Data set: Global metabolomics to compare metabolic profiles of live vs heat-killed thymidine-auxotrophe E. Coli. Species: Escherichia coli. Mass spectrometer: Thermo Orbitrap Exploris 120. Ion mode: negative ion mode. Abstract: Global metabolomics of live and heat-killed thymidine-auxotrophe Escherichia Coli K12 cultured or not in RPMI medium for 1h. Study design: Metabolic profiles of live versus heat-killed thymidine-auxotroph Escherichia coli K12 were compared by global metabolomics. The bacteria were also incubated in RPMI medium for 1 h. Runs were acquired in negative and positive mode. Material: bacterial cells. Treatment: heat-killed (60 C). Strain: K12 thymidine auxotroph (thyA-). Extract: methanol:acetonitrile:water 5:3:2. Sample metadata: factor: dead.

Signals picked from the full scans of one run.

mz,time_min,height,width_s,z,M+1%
369.268,3.59,3.7e5,8,-,-
402.143,3.59,1.7e5,5,-,-
684.551,3.59,1.2e5,12,-,-
91.816,3.59,8.6e4,7,-,-
169.834,3.59,8.2e4,4,-,-
365.280,3.59,4.0e5,9,-,-
509.385,3.59,3.2e5,4,-,-
417.172,3.59,2.1e5,8,-,-
365.284,3.59,1.7e5,3,-,-
728.498,3.59,8.6e4,6,-,-
604.355,3.59,7.7e4,1,-,-
489.265,3.59,7.3e4,3,-,-
439.283,3.59,7.3e4,3,-,-
429.214,3.59,6.6e4,2,-,-
708.579,3.59,6.6e4,3,-,-
75.395,3.60,7.1e5,50,-,-
344.175,3.60,6.7e5,38,-,-
821.647,3.60,4.6e5,24,-,-
349.091,3.60,4.5e5,48,-,-
365.250,3.60,3.8e5,4,-,-
447.235,3.60,3.7e5,17,1,24
420.153,3.60,2.9e5,5,-,-
710.566,3.60,2.1e5,6,-,-
339.230,3.60,1.1e5,6,-,-
631.366,3.60,1.0e5,4,-,-
750.628,3.60,8.9e4,10,-,-
761.470,3.60,8.5e4,2,-,-
662.477,3.60,8.3e4,5,-,-
365.294,3.60,7.0e4,4,-,-
83.025,3.60,5.4e5,2,-,-
125.900,3.60,1.6e5,12,-,-
134.897,3.60,1.4e5,3,-,-
817.492,3.60,1.3e5,4,-,-
280.046,3.60,1.3e5,9,-,-
716.425,3.60,9.5e4,1,-,-
281.129,3.60,8.8e4,4,-,-
484.330,3.60,7.5e4,3,-,-
676.492,3.60,6.3e4,3,-,-
755.654,3.60,5.8e4,2,-,-
539.390,3.61,1.2e5,8,-,-
823.645,3.61,2.2e5,22,-,-
435.164,3.61,1.7e5,13,-,-
395.239,3.61,1.1e5,21,-,-
721.558,3.61,1.1e5,6,-,-
780.565,3.61,7.4e4,3,-,-
595.450,3.62,2.0e5,18,1,42
149.905,3.62,1.2e5,12,-,-
547.235,3.62,8.1e4,5,-,-
178.038,3.62,5.4e4,1,-,-
591.343,3.62,1.2e5,2,-,-
306.196,3.62,8.8e4,3,-,-
419.169,3.62,7.2e4,1,-,-
118.927,3.63,4.2e5,24,-,-
415.211,3.63,1.2e5,10,-,-
156.866,3.63,9.5e4,6,-,-
728.498,3.63,8.9e4,1,-,-
200.986,3.63,6.3e4,2,-,-
691.512,3.63,6.7e4,2,-,-
392.317,3.63,6.0e4,2,-,-
403.138,3.63,4.2e5,36,1,22
815.494,3.63,2.1e5,2,-,-
134.897,3.63,1.6e5,3,-,-
351.087,3.63,1.3e5,18,-,-
559.308,3.63,8.4e4,2,-,-
630.370,3.63,7.8e4,2,-,-
703.542,3.63,7.0e4,2,-,-
753.548,3.64,3.4e5,30,-,-
743.543,3.64,1.4e5,8,-,-
675.534,3.64,8.0e4,2,-,-
501.230,3.64,7.0e4,1,-,-
737.517,3.64,6.1e5,25,-,-
369.268,3.64,4.4e5,9,-,-
439.301,3.64,2.2e5,24,-,-
726.501,3.64,1.5e5,9,-,-
80.975,3.64,1.3e5,5,-,-
197.077,3.64,1.3e5,5,-,-
493.188,3.64,1.3e5,5,-,-
587.323,3.64,1.1e5,10,-,-
798.559,3.64,9.7e4,6,-,-
661.359,3.64,8.3e4,2,-,-
277.045,3.64,7.6e4,1,-,-
504.211,3.64,7.3e4,4,-,-
377.299,3.64,7.1e4,2,-,-
509.386,3.65,3.5e5,3,1,24
275.071,3.65,3.0e5,12,-,-
420.154,3.65,2.8e5,6,-,-
509.330,3.65,2.0e5,5,-,-
591.333,3.65,2.0e5,5,-,-
707.578,3.65,1.7e5,6,-,-
127.341,3.65,1.6e5,4,-,-
438.308,3.65,1.3e5,3,-,-
792.405,3.65,1.3e5,3,1,58
458.261,3.65,1.0e5,8,-,-
398.258,3.65,9.4e4,4,-,-
119.947,3.65,7.5e4,2,-,-
342.173,3.65,7.1e5,11,-,-
159.939,3.65,3.9e5,9,-,-
713.426,3.65,3.3e5,32,-,-
367.249,3.65,1.1e5,2,-,-
425.071,3.65,1.1e5,4,-,-
